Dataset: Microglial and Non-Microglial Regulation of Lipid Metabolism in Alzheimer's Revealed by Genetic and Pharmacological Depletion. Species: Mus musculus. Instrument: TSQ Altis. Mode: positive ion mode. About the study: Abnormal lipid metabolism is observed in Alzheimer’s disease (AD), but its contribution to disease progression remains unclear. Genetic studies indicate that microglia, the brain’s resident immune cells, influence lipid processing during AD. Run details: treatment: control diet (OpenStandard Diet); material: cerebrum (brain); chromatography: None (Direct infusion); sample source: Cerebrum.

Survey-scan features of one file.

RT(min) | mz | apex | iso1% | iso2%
0.45 | 622.9 | 3.1e5 | - | -
0.45 | 978.7 | 3.0e5 | - | -
0.45 | 588.6 | 2.7e5 | - | -
0.47 | 599.6 | 6.4e5 | - | -
0.47 | 600.5 | 6.3e5 | - | -
0.47 | 729.8 | 3.3e5 | - | -
0.47 | 957.8 | 3.0e5 | - | -
0.47 | 903.2 | 2.7e5 | - | -
0.47 | 964.2 | 2.3e5 | - | -
0.47 | 877.4 | 2.3e5 | - | -
0.47 | 976.3 | 2.1e5 | - | -
0.47 | 558.2 | 1.9e5 | - | -
0.48 | 610.0 | 4.5e5 | - | -
0.48 | 825.1 | 3.7e5 | - | -
0.48 | 609.4 | 3.7e5 | - | -
0.48 | 984.9 | 2.6e5 | - | -
0.48 | 699.1 | 2.6e5 | 63 | -
0.48 | 910.1 | 2.6e5 | - | -
0.48 | 698.3 | 2.4e5 | - | -
0.50 | 673.9 | 3.5e5 | - | -
0.50 | 885.1 | 3.0e5 | - | -
0.50 | 934.7 | 2.6e5 | - | -
0.50 | 895.1 | 2.5e5 | - | -
0.50 | 930.4 | 2.4e5 | - | -
0.50 | 947.1 | 2.4e5 | - | -
0.50 | 950.3 | 2.2e5 | - | -
0.52 | 643.3 | 3.4e5 | - | -
0.52 | 508.0 | 3.2e5 | - | -
0.52 | 513.0 | 2.7e5 | - | -
0.52 | 862.0 | 2.4e5 | - | -
0.52 | 869.0 | 2.4e5 | - | -
0.52 | 932.8 | 2.3e5 | - | -
0.52 | 625.0 | 2.1e5 | - | -
0.53 | 921.9 | 3.9e5 | - | -
0.53 | 988.3 | 2.2e5 | - | -
0.53 | 642.1 | 1.9e5 | - | -
0.55 | 719.9 | 2.8e5 | - | -
0.55 | 685.8 | 2.7e5 | - | -
0.55 | 860.4 | 2.6e5 | - | -
0.55 | 925.1 | 2.3e5 | - | -
0.57 | 677.7 | 3.5e5 | - | -
0.57 | 968.2 | 3.0e5 | - | -
0.57 | 957.4 | 2.8e5 | - | -
0.57 | 685.1 | 2.5e5 | - | -
0.57 | 972.3 | 2.5e5 | - | -
0.57 | 974.8 | 2.3e5 | - | -
0.57 | 986.1 | 2.0e5 | - | -
0.58 | 778.6 | 6.3e5 | - | -
0.58 | 883.4 | 3.1e5 | - | -
0.58 | 970.5 | 2.9e5 | - | -
0.58 | 931.3 | 2.9e5 | - | -
0.58 | 713.2 | 2.5e5 | - | -
0.58 | 541.0 | 2.4e5 | - | -
0.60 | 570.7 | 2.8e5 | - | -
0.60 | 641.3 | 2.7e5 | - | -
0.60 | 894.3 | 2.6e5 | - | -
0.60 | 526.9 | 2.5e5 | - | -
0.60 | 945.6 | 2.4e5 | - | -
0.60 | 989.4 | 2.2e5 | - | -
0.60 | 951.6 | 2.1e5 | - | -
0.62 | 825.9 | 2.9e5 | - | -
0.62 | 714.1 | 2.8e5 | - | -
0.62 | 897.2 | 2.6e5 | - | -
0.62 | 982.0 | 2.2e5 | - | -
0.62 | 985.4 | 2.1e5 | - | -
0.62 | 668.6 | 2.0e5 | - | -
0.63 | 748.9 | 3.4e5 | - | -
0.63 | 830.0 | 3.1e5 | - | -
0.63 | 882.5 | 2.9e5 | - | -
0.63 | 974.0 | 2.6e5 | - | -
0.63 | 978.2 | 2.6e5 | - | -
0.63 | 994.9 | 2.5e5 | - | -
0.63 | 727.9 | 2.3e5 | - | -
0.63 | 559.9 | 2.2e5 | - | -
0.65 | 913.1 | 3.4e5 | - | -
0.65 | 938.9 | 2.7e5 | - | -
0.65 | 953.4 | 2.4e5 | - | -
0.65 | 974.5 | 2.4e5 | - | -
0.65 | 702.1 | 2.3e5 | - | -
0.65 | 861.2 | 2.1e5 | - | -
0.65 | 906.3 | 2.0e5 | - | -
0.67 | 920.3 | 2.8e5 | 87 | -
0.67 | 967.4 | 2.5e5 | - | -
0.67 | 891.4 | 2.3e5 | - | -
0.67 | 992.4 | 2.0e5 | - | -
0.68 | 595.7 | 3.3e5 | - | -
0.68 | 912.7 | 2.8e5 | - | -
0.68 | 878.3 | 2.7e5 | - | -
0.68 | 917.4 | 2.1e5 | - | -
0.68 | 963.2 | 1.8e5 | - | -
0.68 | 626.0 | 1.8e5 | - | -
0.70 | 947.9 | 3.7e5 | - | -
0.70 | 864.9 | 2.8e5 | - | -
0.70 | 927.1 | 2.4e5 | - | -
0.70 | 895.3 | 2.2e5 | - | -
0.70 | 640.9 | 1.7e5 | - | -
0.72 | 940.0 | 3.3e5 | - | -
0.72 | 944.3 | 2.5e5 | - | -
0.72 | 952.6 | 2.2e5 | - | -
0.72 | 972.8 | 2.1e5 | - | -
0.72 | 980.2 | 1.8e5 | - | -
0.73 | 987.3 | 2.5e5 | - | -
0.73 | 960.0 | 1.7e5 | - | -
0.75 | 613.0 | 2.7e5 | - | -
0.75 | 906.0 | 2.4e5 | - | -
0.77 | 919.7 | 3.0e5 | - | -
0.77 | 929.4 | 2.5e5 | - | -
0.77 | 967.7 | 2.3e5 | - | -
0.77 | 991.2 | 1.9e5 | - | -
0.77 | 855.1 | 1.7e5 | - | -
0.78 | 971.0 | 2.8e5 | - | -
0.78 | 902.2 | 2.5e5 | - | -
0.78 | 958.3 | 2.4e5 | - | -
0.78 | 651.8 | 2.3e5 | - | -
0.78 | 955.4 | 2.3e5 | - | -
0.78 | 893.3 | 2.2e5 | - | -
0.78 | 672.2 | 2.1e5 | - | -
0.78 | 864.0 | 1.5e5 | - | -
0.82 | 954.1 | 4.4e5 | - | -
0.82 | 678.1 | 2.2e5 | - | -
0.82 | 937.2 | 2.2e5 | - | -
0.82 | 880.2 | 2.0e5 | - | -
0.83 | 901.3 | 3.0e5 | - | -
0.83 | 524.8 | 2.7e5 | - | -
0.83 | 553.6 | 2.3e5 | - | -
0.83 | 558.1 | 1.9e5 | - | -
0.85 | 973.5 | 4.3e5 | - | -
0.87 | 878.3 | 2.8e5 | - | -
0.87 | 598.6 | 2.7e5 | - | -
0.87 | 555.0 | 2.6e5 | - | -
0.89 | 892.7 | 6.9e5 | - | -
0.89 | 581.2 | 3.5e5 | - | -
0.89 | 917.0 | 2.5e5 | - | -
0.89 | 920.2 | 2.0e5 | - | -
0.90 | 747.9 | 3.5e5 | - | -
0.90 | 704.0 | 2.6e5 | - | -
0.92 | 652.3 | 2.2e5 | - | -
0.92 | 846.1 | 1.6e5 | - | -
0.94 | 660.6 | 1.1e6 | - | -
